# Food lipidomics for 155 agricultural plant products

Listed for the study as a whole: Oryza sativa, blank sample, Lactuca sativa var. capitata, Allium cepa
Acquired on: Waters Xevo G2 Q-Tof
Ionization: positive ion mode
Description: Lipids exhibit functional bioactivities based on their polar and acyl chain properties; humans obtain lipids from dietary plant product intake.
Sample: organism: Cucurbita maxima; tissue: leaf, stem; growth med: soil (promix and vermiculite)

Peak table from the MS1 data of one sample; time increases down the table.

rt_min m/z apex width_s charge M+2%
3.30 1092.271 3.2e3 8 - -
3.30 1092.617 2.1e3 5 - -
3.30 1092.444 1.9e3 6 - -
3.30 700.488 4.2e3 8 1 -
3.32 338.341 3.9e4 7 1 -
3.32 784.534 1.4e4 9 - -
3.32 750.504 1.0e4 5 1 -
3.34 397.382 2.0e4 7 - -
3.34 577.445 1.9e4 7 - -
3.34 595.473 1.5e4 7 - -
3.34 755.519 2.3e3 10 - -
3.38 940.598 1.6e4 7 - -
3.38 859.545 9.9e3 9 - -
3.38 714.512 5.1e3 7 1 -
3.38 952.593 2.9e3 9 - -
3.38 597.481 2.3e3 9 - -
3.44 551.422 5.3e5 7 1 10
3.44 568.425 8.9e4 7 - -
3.44 569.431 7.1e4 7 1 -
3.44 953.563 2.4e4 5 - -
3.44 533.411 1.1e4 7 - -
3.44 345.258 8.4e3 7 - -
3.44 459.360 8.0e3 7 - -
3.44 429.314 5.4e3 5 - -
3.44 175.149 5.3e3 9 - -
3.44 1089.447 3.1e3 7 - -
3.44 419.316 3.0e3 9 - -
3.44 322.267 1.7e3 14 - -
3.46 613.423 1.7e4 7 - -
3.46 567.418 1.5e4 9 - -
3.46 586.433 5.4e3 7 1 -
3.46 627.472 3.7e3 11 - -
3.46 413.799 3.4e3 9 - -
3.50 955.616 7.9e5 6 1 8
3.50 834.535 1.0e5 6 1 18
3.50 764.527 1.5e4 16 1 -
3.50 725.494 8.9e3 8 - -
3.50 595.470 6.9e3 8 - -
3.50 752.522 6.7e3 9 - -
3.50 596.474 4.3e3 9 - -
3.53 760.510 8.5e4 7 1 -
3.53 571.471 6.2e4 10 1 -
3.53 743.484 5.0e4 7 1 -
3.53 850.543 4.0e4 7 1 -
3.53 833.516 3.8e4 7 - -
3.53 775.533 1.3e4 6 1 -
3.53 757.521 3.4e3 9 - -
3.61 778.535 1.6e6 9 1 13
3.61 736.487 2.4e5 7 1 13
3.61 762.524 1.1e5 9 1 -
3.61 573.485 8.9e4 11 1 -
3.61 745.498 6.5e4 9 1 12
3.61 1523.024 4.0e4 9 1 40
3.61 1507.028 3.8e3 7 - -
3.61 1527.029 2.1e3 11 - -
3.61 1491.992 2.0e3 19 - -
3.64 728.520 3.0e4 9 1 -
3.64 790.543 4.1e3 13 - -
3.68 956.627 7.8e4 6 - -
3.68 754.535 5.6e4 6 1 12
3.68 568.425 3.2e4 8 1 -
3.68 766.541 2.2e4 8 - -
3.68 727.509 6.2e3 13 - -
3.68 1486.997 3.1e3 13 - -
3.68 597.484 2.7e3 17 - -
3.71 551.423 8.4e4 6 1 -
3.71 704.519 2.1e4 8 1 -
3.71 852.554 1.5e4 13 1 -
3.71 700.492 7.2e3 17 - -
3.71 424.790 4.9e3 13 - -
3.71 848.576 3.9e3 26 1 -
3.71 758.495 3.9e3 13 - -
3.78 792.558 2.8e6 9 1 14
3.78 613.480 3.7e5 9 1 -
3.78 775.532 3.9e4 6 - -
3.78 335.258 3.3e4 9 - -
3.78 595.471 2.3e4 9 1 -
3.78 833.587 1.5e4 9 - -
3.78 757.522 1.5e4 8 - -
3.78 1556.075 7.8e3 15 - -
3.78 777.539 5.5e3 24 - -
3.82 780.550 4.2e5 11 1 -
3.82 702.505 4.8e4 13 1 -
3.82 1465.024 2.1e4 9 - -
3.82 742.535 1.6e4 9 1 -
3.82 862.565 1.5e4 11 - -
3.82 783.561 1.3e4 9 - -
3.82 730.536 1.2e4 13 - -
3.82 686.482 4.5e3 9 - -
3.82 1518.051 2.9e3 9 - -
3.86 932.627 5.2e5 13 - -
3.86 549.486 1.2e5 7 1 -
3.86 768.558 9.4e4 7 1 15
3.86 721.499 5.7e4 9 - -
3.86 429.371 2.9e4 9 1 -
3.86 935.636 2.1e4 7 - -
3.86 730.530 1.3e4 17 - -
3.86 728.520 5.1e3 15 - -
3.86 1489.040 3.8e3 9 - -
3.86 808.571 2.6e3 9 - -
3.89 958.643 5.4e4 6 1 -
3.89 764.539 3.1e4 9 1 -
3.89 698.553 2.7e4 7 - -
3.89 806.564 1.9e4 9 - -
3.89 1477.034 1.7e4 13 - -
3.89 716.560 1.7e4 11 1 -
3.89 1441.020 1.2e4 6 - -
3.89 1469.019 2.1e3 15 - -
3.93 756.550 2.4e6 10 1 -
3.93 1512.093 1.3e5 6 1 47
3.93 551.500 9.4e4 6 1 9
3.93 723.511 4.3e4 8 - -
3.93 1479.055 4.2e4 11 - -
3.93 575.499 3.1e4 11 1 -
3.93 747.513 1.7e4 9 1 -
3.93 1503.054 1.6e4 6 - -
3.93 760.558 8.6e3 8 - -
3.93 757.840 8.1e3 8 - -
3.93 1505.065 6.3e3 15 1 -
3.93 758.694 2.5e3 8 - -
3.93 1446.045 2.3e3 19 - -
3.96 714.503 6.9e5 6 1 11
3.96 794.574 1.9e5 6 1 15
3.96 1428.004 8.0e4 6 1 40
3.96 1470.049 6.9e4 8 1 44
3.96 615.496 2.9e4 6 - -
3.96 1491.045 1.4e4 10 1 46
3.96 1535.094 2.5e3 13 1 -
3.96 1541.125 1.9e3 13 - -
3.96 184.073 1.8e3 20 - -
3.96 1440.031 1.8e3 10 - -
4.00 782.566 2.9e5 11 1 14
4.00 577.517 3.2e4 7 - -
4.00 704.520 1.5e4 9 1 11
4.00 1496.065 1.2e4 9 1 45
4.00 1538.111 8.9e3 11 1 -
4.00 1454.016 7.2e3 9 1 -
4.00 1464.031 6.9e3 8 - -
4.00 744.551 5.9e3 15 1 -
4.00 814.605 4.0e3 15 1 -
4.00 714.404 3.5e3 9 - -
4.00 687.495 3.5e3 15 - -
4.00 1400.998 2.5e3 10 - -
4.00 745.546 2.1e3 17 - -
4.03 740.523 5.4e4 13 - -
4.03 1444.041 5.7e3 11 1 -
4.08 732.552 3.9e4 11 1 -
4.11 808.585 2.7e4 6 1 14
4.11 690.502 6.1e3 13 - -
4.11 322.266 5.5e3 7 2 -
4.11 826.594 3.6e3 24 1 -
4.11 413.800 3.0e3 9 - -
4.14 770.574 5.4e5 8 1 13
4.14 591.497 9.9e4 8 1 11
4.14 1523.123 1.8e4 12 - -
4.14 753.549 1.2e4 11 - -
4.14 573.486 1.1e4 10 - -
4.14 730.535 1.0e4 10 1 -
4.14 335.257 1.0e4 8 - -
4.14 1512.112 8.2e3 8 - -
4.14 811.603 6.0e3 10 - -
4.14 728.521 5.5e3 8 - -
4.14 868.641 5.1e3 8 - -
4.14 1529.089 3.5e3 8 - -
4.14 601.519 2.5e3 12 1 26
4.14 903.562 2.4e3 13 - -
4.14 735.549 1.8e3 8 - -
4.18 758.567 9.6e5 10 1 12
4.18 716.520 2.8e5 8 1 12
4.18 1474.084 2.3e4 8 1 43
4.18 749.532 2.1e4 13 1 -
4.18 1432.037 2.1e4 6 - -
4.18 1469.066 1.0e4 8 - -
4.18 1465.045 7.5e3 6 - -
4.18 1508.094 5.6e3 6 1 -
4.18 816.621 4.8e3 13 1 -
4.18 1472.079 4.7e3 8 - -
4.18 1467.050 3.5e3 10 1 -
4.21 796.590 1.2e5 8 1 15
4.21 960.661 7.6e4 8 1 -
4.21 577.517 4.1e4 8 1 -
4.21 766.556 3.0e4 12 1 -
4.21 617.513 1.8e4 8 - -
4.21 951.582 1.5e4 10 - -
4.21 1495.079 4.4e3 8 1 -
4.21 910.641 3.6e3 6 - -
4.21 920.562 2.7e3 8 - -
4.21 1537.128 2.3e3 11 - -
4.21 905.506 2.1e3 15 - -
4.25 1500.097 1.8e3 15 - -
4.28 630.507 9.2e4 7 1 -
4.28 768.571 3.9e4 7 - -
4.28 751.547 2.4e4 11 1 -
4.28 580.536 2.0e4 9 - -
4.28 613.479 1.1e4 7 - -
4.28 562.491 8.5e3 7 - -
4.28 746.567 8.1e3 13 1 -
4.28 923.509 3.2e3 26 - -
4.32 842.633 5.8e3 11 - -
4.32 551.420 2.3e3 20 1 -
